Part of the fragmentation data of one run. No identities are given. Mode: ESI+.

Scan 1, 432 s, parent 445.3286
[136.065[100]|137.052[32]|207.063[20]|192.050[19]|108.089[14]|205.126[14]|145.103[11]|188.085[11]|204.048[11]|187.112[10]|177.127[9]|225.161[9]|133.112[9]|157.099[8]|281.309[8]|283.241[8]|146.060[7]|241.194[7]|314.214[7]|167.106[7]|257.153[7]|110.112[7]|232.134[7]|295.252[7]|163.125[7]|399.327[7]|408.297[7]|217.148[6]]

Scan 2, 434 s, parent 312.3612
[312.361[100]|135.049[22]|161.097[22]|310.343[10]|177.059[7]|135.120[5]|269.303[4]|146.080[4]|209.123[4]|239.235[4]|162.100[3]|135.004[3]|230.148[3]|151.148[3]|203.112[3]|125.104[3]|145.049[3]|266.281[3]|136.050[2]|147.049[2]|220.107[2]|136.026[2]|255.107[2]|105.072[2]|123.119[2]|267.275[2]]

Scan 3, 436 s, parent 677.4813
[677.482[100]|184.074[25]|495.397[4]|341.310[3]|109.107[3]|155.112[2]|274.009[2]|333.202[2]|299.170[2]|213.972[2]|353.162[2]|195.098[2]|495.297[2]|265.137[2]|221.074[1]|247.212[1]|348.281[1]|316.190[1]|145.069[1]|217.089[1]|409.337[1]]

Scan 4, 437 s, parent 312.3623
[312.361[100]|310.341[12]|161.099[6]|162.099[5]|135.049[5]|111.086[5]|173.104[5]|153.128[4]|156.171[4]|261.270[4]|214.224[4]|149.137[3]|310.302[3]|205.091[3]|234.094[3]|298.021[3]]

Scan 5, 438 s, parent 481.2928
[481.286[100]|355.224[77]|356.226[20]|478.538[5]|238.150[5]|256.295[5]|125.076[5]|285.004[4]|184.073[4]|302.060[4]|122.101[4]|295.271[4]|435.292[4]]

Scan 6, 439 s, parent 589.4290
[589.429[100]|411.363[12]|558.017[3]|340.396[3]|412.359[3]|107.094[2]|155.020[2]|394.347[2]|475.985[2]|329.170[2]|215.114[2]|228.193[2]|476.294[1]|213.160[1]|290.213[1]|395.249[1]|294.183[1]|344.266[1]|173.121[1]|238.132[1]|571.512[1]]

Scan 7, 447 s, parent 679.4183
[184.076[100]|679.420[82]|185.079[6]|323.187[2]|186.084[2]|125.003[1]|677.413[1]|267.121[1]]

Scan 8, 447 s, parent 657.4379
[267.123[100]|323.184[73]|471.234[16]|219.174[16]|415.176[16]|324.191[14]|268.127[14]|163.113[11]|527.299[10]|161.084[8]|259.172[7]|149.062[7]|416.181[6]|433.187[6]|472.239[4]|528.301[4]|205.121[4]|260.172[4]|489.248[3]|379.253[3]|267.075[3]|325.194[3]|434.183[3]|107.054[3]|220.179[2]|583.374[2]|415.119[2]|249.110[2]]

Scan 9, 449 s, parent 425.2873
[425.285[100]|191.108[29]|121.110[23]|95.091[23]|107.092[22]|185.133[21]|217.194[21]|381.306[21]|149.139[20]|279.216[20]|189.090[19]|143.095[18]|173.096[18]|135.119[17]|199.149[17]|200.154[17]|149.106[17]|202.115[16]|187.147[16]|229.154[16]|161.104[16]|189.126[15]|239.173[15]|243.137[14]|250.150[14]|241.165[14]|311.270[13]|199.109[13]]

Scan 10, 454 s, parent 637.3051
[581.242[100]|393.085[58]|337.023[56]|525.179[49]|582.244[26]|637.304[15]|469.116[13]|147.121[13]|394.088[10]|526.185[10]|338.025[9]|239.043[6]|583.246[6]|295.109[5]|470.118[4]|355.037[3]|527.184[3]|163.017[2]|260.990[2]|227.052[2]|413.052[2]|161.134[2]|635.688[2]|189.157[1]|283.115[1]|151.015[1]|634.679[1]|352.164[1]]

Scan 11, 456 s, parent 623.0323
[540.006[100]|623.032[92]|477.988[38]|558.017[29]|393.971[25]|475.993[21]|455.987[19]|413.976[16]|415.971[16]|541.009[14]|331.955[11]|289.942[7]|351.959[7]|395.966[6]|457.984[6]|353.958[5]|620.705[5]|481.425[5]|478.986[5]|290.926[4]|269.938[4]|291.939[4]|559.021[4]|287.950[4]|373.968[4]|333.953[4]]

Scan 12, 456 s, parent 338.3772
[338.378[100]|336.366[8]|184.070[5]|298.141[4]|111.124[4]|227.089[4]|224.130[3]|266.116[3]|336.287[3]|148.086[3]|284.327[3]|99.049[3]|180.139[3]|311.301[2]|150.089[2]|194.159[2]|157.023[2]]

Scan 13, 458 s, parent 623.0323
[540.006[100]|623.033[88]|477.989[33]|558.017[32]|475.993[22]|393.970[20]|455.986[20]|413.976[15]|331.952[13]|415.970[12]|541.010[12]|351.960[9]|289.945[8]|457.982[6]|478.988[5]|333.952[5]|353.958[4]|287.947[4]|269.937[4]|329.956[4]|559.019[4]|395.966[4]|290.929[4]|373.968[3]|291.941[3]|274.932[3]|267.940[3]|247.933[3]]

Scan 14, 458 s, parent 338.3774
[338.378[100]|225.126[5]|224.130[5]|296.329[4]|100.081[4]|111.117[3]|97.108[3]|123.122[3]|137.075[3]|154.087[3]|310.077[3]|169.880[3]|121.103[3]|228.152[3]]

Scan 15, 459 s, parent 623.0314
[623.032[100]|540.005[98]|477.990[42]|558.016[34]|475.992[25]|393.969[25]|455.987[19]|415.971[14]|413.976[14]|541.009[12]|331.952[11]|351.955[8]|289.942[8]|457.983[6]|353.956[6]|333.949[6]|329.957[5]|478.985[5]|395.965[5]|269.938[4]|287.948[4]|620.707[4]|290.925[4]|291.938[4]|373.962[4]|309.951[4]]

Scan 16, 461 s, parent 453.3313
[453.328[100]|150.063[67]|450.509[65]|233.153[58]|327.267[50]|123.126[43]|200.239[41]|451.336[41]|326.231[37]|396.391[36]|451.496[36]|182.044[34]|264.140[34]|333.203[34]|153.090[33]|301.134[32]|109.111[30]|137.140[30]|139.111[30]|137.088[29]|239.125[29]|338.199[29]|403.290[28]|107.056[27]|190.133[27]|205.082[27]|266.283[27]|284.354[27]]

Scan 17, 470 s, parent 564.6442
[564.643[100]|312.363[2]|310.308[1]|284.327[1]|340.389[1]|282.278[1]|562.623[1]|548.580[1]|256.298[1]|549.554[1]]

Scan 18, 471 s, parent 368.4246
[368.423[100]|200.240[11]|256.302[4]|366.401[3]|340.357[3]|97.110[2]|172.219[2]|331.213[2]|95.087[2]|124.092[2]|237.122[2]|176.127[2]|265.151[2]|284.332[2]|292.288[2]|260.932[2]|324.364[2]|147.087[1]|267.293[1]|138.025[1]|350.375[1]|202.249[1]|228.268[1]|252.105[1]|201.249[1]|238.258[1]|255.143[1]|95.054[1]]

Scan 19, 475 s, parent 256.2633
[256.263[100]|238.256[25]|95.094[11]|225.258[8]|110.111[6]|112.119[5]|170.192[5]|254.261[5]|231.127[5]|107.052[5]|203.060[4]]

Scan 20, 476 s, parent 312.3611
[312.359[100]|149.137[13]|107.093[11]|135.126[8]|144.141[8]|310.308[8]|187.152[7]|168.879[7]|147.124[6]|132.109[6]|310.287[6]|196.861[6]|212.240[6]|114.091[5]|121.092[5]|172.088[5]]

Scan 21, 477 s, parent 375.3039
[250.171[100]|235.149[97]|251.179[92]|249.163[92]|375.303[87]|223.145[66]|157.103[63]|209.133[50]|195.120[43]|234.140[35]|208.125[33]|196.132[28]|211.148[26]|222.144[25]|207.120[24]|221.136[23]|224.154[21]|197.133[20]|236.149[19]|182.110[17]|210.142[17]|181.105[16]|193.101[14]|156.098[14]|179.083[13]|183.120[12]|185.131[11]|135.120[11]]

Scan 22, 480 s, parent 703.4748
[184.075[100]|487.268[19]|247.166[18]|575.356[14]|124.091[12]|223.129[11]|463.268[10]|502.361[9]|615.399[8]|445.251[7]|488.264[7]|211.059[7]|335.146[7]|391.240[7]|115.090[6]|446.265[6]|295.148[6]|335.182[6]|407.231[5]|186.078[5]|263.131[5]|557.348[5]|185.082[5]|365.260[5]|476.275[5]|251.122[5]|317.216[5]|373.233[4]]

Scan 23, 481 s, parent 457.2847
[401.221[100]|345.162[65]|402.222[30]|289.102[23]|346.163[12]|149.061[10]|290.101[6]|151.082[6]|347.180[3]|137.059[3]|147.122[3]|402.164[3]|177.088[3]|403.219[2]|110.110[2]|121.103[2]|127.932[2]|171.119[2]|124.091[2]|123.050[2]|201.096[2]|315.095[2]|182.041[2]|443.379[2]|198.109[2]|291.113[2]]

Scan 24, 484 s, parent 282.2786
[282.278[100]|264.265[20]|214.216[14]|110.102[14]|100.081[8]|95.090[6]|119.094[5]|109.105[5]|96.088[4]|123.110[4]|97.107[4]|112.120[3]|201.207[3]|186.183[3]|111.101[3]|105.078[3]|114.097[3]|98.101[3]|154.164[3]|196.205[3]|266.279[3]|97.092[3]|151.145[3]|265.270[2]|181.068[2]|199.226[2]|137.142[2]]

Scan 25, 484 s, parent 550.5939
[550.592[100]|296.328[16]|267.267[11]|185.082[6]|548.605[5]|534.598[3]|532.588[3]|284.331[3]|297.333[2]|282.311[2]|298.318[2]|125.021[2]|249.179[2]|285.335[2]|269.252[2]|191.140[2]|268.297[2]|270.285[2]|421.443[2]|336.292[2]|207.142[2]|209.058[2]|113.022[1]|154.030[1]|277.211[1]|138.131[1]|239.124[1]|256.284[1]]

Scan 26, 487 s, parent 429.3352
[175.114[100]|173.100[98]|191.109[82]|187.115[69]|147.120[57]|133.106[56]|107.090[52]|161.101[51]|429.333[50]|269.191[47]|163.152[47]|149.135[44]|411.328[44]|177.129[43]|159.119[43]|215.144[42]|161.133[42]|393.314[38]|121.104[37]|131.088[35]|171.120[34]|199.151[32]|109.107[31]|149.098[31]|119.090[31]|145.103[30]|189.129[29]|185.135[27]]

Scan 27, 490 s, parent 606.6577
[606.657[100]|352.395[11]|159.087[8]|296.335[8]|604.665[6]|267.264[4]|284.327[3]|590.672[3]|354.375[3]|191.110[3]|323.327[2]|298.334[2]|282.314[2]|262.102[2]|285.327[2]|364.218[2]|265.118[2]|109.097[2]|181.161[2]|157.107[2]|277.182[2]|298.314[2]|201.169[2]|436.225[2]|338.366[2]|274.236[1]|363.260[1]|263.208[1]]

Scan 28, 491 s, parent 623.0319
[540.005[100]|623.032[94]|477.988[42]|558.016[32]|475.992[26]|393.970[24]|455.989[19]|620.704[15]|541.008[14]|415.973[14]|413.976[12]|331.951[12]|351.961[8]|289.943[7]|457.984[7]|353.957[5]|478.986[4]|287.948[4]|395.964[4]|456.989[4]|333.950[4]|291.938[4]|269.940[4]]

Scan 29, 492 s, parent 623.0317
[623.033[100]|540.005[94]|477.989[36]|558.018[30]|475.993[20]|393.969[18]|455.988[16]|413.976[13]|331.956[11]|541.011[10]|415.970[10]|620.707[8]|351.962[7]|457.984[6]|289.945[5]|329.958[4]|559.021[4]|287.950[4]|353.954[4]|395.964[4]|269.940[4]|478.989[4]]

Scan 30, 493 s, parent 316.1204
[260.059[100]|316.122[62]|262.057[52]|154.022[34]|107.055[27]|163.115[20]|261.062[17]|197.083[13]|121.072[12]|213.118[11]|238.124[9]|300.268[8]|175.095[8]|168.033[8]|244.046[8]|135.116[7]|149.061[7]|232.064[6]|128.008[6]|237.116[6]|233.041[6]|156.015[6]|223.095[6]|203.040[6]|141.022[5]|227.039[5]|247.009[5]|122.065[5]]

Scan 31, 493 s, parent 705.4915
[184.075[100]|487.265[33]|575.355[31]|463.265[19]|617.399[16]|263.125[16]|423.232[16]|435.234[15]|557.342[14]|207.101[12]|577.372[10]|576.357[10]|335.144[9]|223.132[9]|488.268[7]|558.348[7]|335.217[7]|185.076[7]|618.405[6]|405.224[6]|211.059[5]|559.361[5]|391.238[5]|464.269[5]|253.106[4]|424.236[4]|475.263[4]|322.138[4]]

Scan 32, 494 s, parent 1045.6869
[536.611[100]|1045.686[50]|537.305[30]|739.480[24]|643.388[22]|503.262[19]|957.635[18]|957.596[18]|715.449[18]|207.101[17]|917.547[17]|885.564[17]|717.465[16]|617.369[16]|1043.657[15]|333.202[15]|537.613[13]|443.246[13]|517.277[13]|557.356[13]|886.565[13]|445.215[12]|671.453[11]|531.312[11]|958.626[11]|813.488[11]|629.376[11]|700.482[11]]

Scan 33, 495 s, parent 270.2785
[270.279[100]|252.269[13]|98.101[7]|154.160[6]|111.122[5]|124.093[5]|229.273[4]|196.218[4]|132.066[4]|253.273[4]|183.064[4]|171.084[3]|224.243[3]|254.143[3]]

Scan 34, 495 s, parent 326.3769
[326.377[100]|284.331[25]|324.333[7]|184.077[6]|285.331[5]|206.193[3]|306.311[2]|267.095[2]|256.266[2]|280.162[2]|121.103[2]|140.120[2]|292.293[2]|307.313[2]|286.337[2]|95.091[2]|136.058[2]]

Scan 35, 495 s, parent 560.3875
[403.203[100]|560.391[56]|347.139[44]|459.264[25]|404.207[20]|448.268[13]|446.253[13]|515.329[13]|236.131[9]|181.122[9]|291.078[9]|460.259[7]|334.122[7]|516.321[6]|405.209[6]|558.373[6]|388.246[5]|348.150[4]|177.092[4]|336.139[4]|385.188[4]|197.039[3]|219.141[3]|450.268[3]|182.121[3]|151.103[3]|267.163[3]|337.141[3]]

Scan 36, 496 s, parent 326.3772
[326.377[100]|284.331[21]|324.323[11]|306.312[7]|285.334[5]|184.074[3]|239.113[3]|151.109[3]|153.089[3]|324.362[2]|296.290[2]|125.122[2]|254.098[2]|181.184[2]|201.041[2]|239.085[2]|122.105[2]|123.125[2]|128.115[2]|164.047[2]|207.191[2]|103.082[2]|201.122[2]|206.190[2]|132.994[2]|186.133[2]|250.260[2]|290.157[2]]

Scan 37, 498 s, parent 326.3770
[326.377[100]|184.073[9]|284.334[7]|206.188[5]|123.084[3]|324.322[3]|102.102[2]|108.087[2]|158.062[2]|109.104[2]|225.103[2]|285.330[2]]

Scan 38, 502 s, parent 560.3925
[560.391[100]|236.127[38]|500.365[32]|448.263[30]|388.246[20]|190.124[14]|216.099[12]|501.374[12]|254.138[10]|252.122[9]|449.270[9]|107.055[8]|340.392[8]|237.137[7]|284.328[7]|387.236[6]|558.579[6]|197.082[6]|181.132[5]|448.221[5]|388.213[5]|389.258[5]|221.155[5]|206.120[5]|221.079[4]|277.148[4]|545.117[4]|234.113[4]]

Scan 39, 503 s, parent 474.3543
[474.353[100]|362.232[53]|361.193[46]|305.130[30]|363.237[15]|137.075[11]|301.138[10]|249.070[10]|187.082[7]|417.262[6]|347.259[6]|138.052[6]|160.117[6]|183.097[5]|108.087[5]|184.879[5]|472.344[5]|155.029[5]|170.192[5]|307.136[5]|363.198[5]|188.993[5]|251.047[5]|373.183[5]|200.203[4]|360.208[4]|178.159[4]]

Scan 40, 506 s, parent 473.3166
[361.191[100]|305.130[67]|249.068[30]|362.194[21]|306.133[13]|417.253[13]|250.071[5]|418.255[3]|363.198[2]|147.120[1]|473.318[1]|307.137[1]|173.038[1]]

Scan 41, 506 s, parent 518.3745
[361.192[100]|417.255[36]|305.130[34]|362.194[24]|473.316[11]|418.259[9]|249.069[7]|306.133[5]|474.320[4]|363.201[2]|419.261[1]]

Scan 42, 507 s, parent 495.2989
[495.298[100]|270.323[4]|242.283[4]|239.234[2]|240.268[2]|493.544[2]|130.053[1]|340.386[1]|268.297[1]|492.550[1]|267.268[1]|108.100[1]|109.101[1]|184.074[1]|211.207[1]|163.106[1]|243.284[1]|297.328[1]|352.365[1]|244.268[1]|364.397[1]|300.327[1]|352.795[1]|326.257[1]|299.210[1]|110.108[1]|283.229[1]]

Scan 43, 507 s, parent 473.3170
[361.191[100]|305.131[72]|249.067[30]|362.195[20]|417.255[13]|306.129[11]|363.193[5]|418.248[4]|250.065[3]|251.072[2]|307.135[2]|161.133[2]|229.101[2]|147.119[2]|202.073[2]|306.097[2]|132.095[1]|191.136[1]|203.146[1]|425.381[1]|137.046[1]|152.117[1]|361.844[1]|417.199[1]]

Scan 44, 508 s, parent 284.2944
[284.294[100]|266.286[16]|98.103[7]|238.252[4]|95.097[4]|267.287[4]|186.186[3]|97.107[2]|252.277[2]|224.234[2]|239.246[1]|133.111[1]|214.214[1]|282.274[1]|211.230[1]|218.189[1]|110.101[1]|112.117[1]|268.222[1]]

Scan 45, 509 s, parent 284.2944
[284.294[100]|266.284[16]|267.288[3]|98.101[2]|97.106[1]|112.116[1]|238.252[1]|109.106[1]|210.222[1]|95.091[1]|126.131[1]|224.240[1]|196.208[1]|154.161[1]|140.146[1]|252.271[1]]

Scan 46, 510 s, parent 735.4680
[474.377[100]|184.076[81]|236.152[67]|577.338[60]|355.197[47]|405.226[43]|475.377[39]|477.243[36]|593.334[35]|164.011[34]|591.536[28]|500.391[27]|282.183[26]|377.224[25]|449.247[25]|173.116[24]|421.223[24]|199.108[24]|347.189[22]|505.313[22]|270.144[22]|591.565[21]|498.387[20]|324.148[20]|456.379[20]|733.533[20]|265.141[19]|181.048[18]]

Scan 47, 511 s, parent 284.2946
[284.295[100]|266.284[18]|267.290[5]|238.252[2]|98.104[2]|95.090[2]|112.119[1]|97.108[1]|168.179[1]|224.235[1]|210.225[1]|182.194[1]|252.270[1]|109.108[1]|154.163[1]|196.207[1]|253.273[1]|228.231[1]|239.251[1]|99.104[1]]

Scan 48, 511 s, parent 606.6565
[606.653[100]|258.149[8]|352.394[7]|296.332[6]|276.158[6]|322.165[5]|267.266[5]|217.120[4]|434.284[4]|336.179[3]|189.120[3]|590.646[3]|323.327[3]|190.126[2]|340.394[2]|324.344[2]|604.640[2]|356.388[2]|591.666[2]|268.265[2]|338.387[2]|205.117[1]|263.166[1]|323.162[1]|235.138[1]|592.651[1]|341.399[1]|353.410[1]]

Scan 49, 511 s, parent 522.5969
[522.594[100]|520.575[7]|267.265[7]|270.318[6]|268.299[6]|239.239[5]|184.068[3]|284.332[2]|506.564[2]|340.394[2]|271.319[2]|296.338[2]|362.191[2]|520.414[1]|95.053[1]|104.121[1]|418.250[1]|214.250[1]|242.288[1]|517.295[1]|475.338[1]|183.175[1]|408.276[1]|298.307[1]|305.258[1]|519.400[1]|185.118[1]|417.276[1]]

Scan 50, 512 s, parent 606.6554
[606.653[100]|276.161[12]|352.392[11]|336.179[8]|258.148[7]|296.332[7]|267.266[6]|217.122[5]|604.653[5]|323.331[5]|590.660[4]|322.163[4]|235.134[4]|434.288[3]|324.337[2]|340.400[2]|326.386[2]|323.165[2]|284.331[2]|494.321[2]|277.162[2]|149.099[2]|297.334[2]|300.327[2]|324.362[2]|356.390[2]|382.181[2]|190.127[2]]

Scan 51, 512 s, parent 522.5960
[522.596[100]|270.318[9]|520.582[6]|268.299[6]|296.332[5]|506.557[3]|340.386[3]|239.235[3]|284.332[3]|240.238[3]|271.318[2]|267.266[2]|362.196[2]|297.338[2]|305.141[2]|239.262[1]|256.140[1]|298.348[1]|121.106[1]|182.090[1]|349.336[1]|495.554[1]|195.974[1]|97.112[1]|323.333[1]|443.259[1]|307.139[1]|169.159[1]]

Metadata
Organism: Trachymyrmex septentrionalis
MS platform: impact
Run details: treatment: control (PBS); extract: dichloromethane-methanol 2:1; material: ant
Study: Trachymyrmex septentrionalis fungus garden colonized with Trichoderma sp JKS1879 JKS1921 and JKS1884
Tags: Fungus garden, Trichoderma
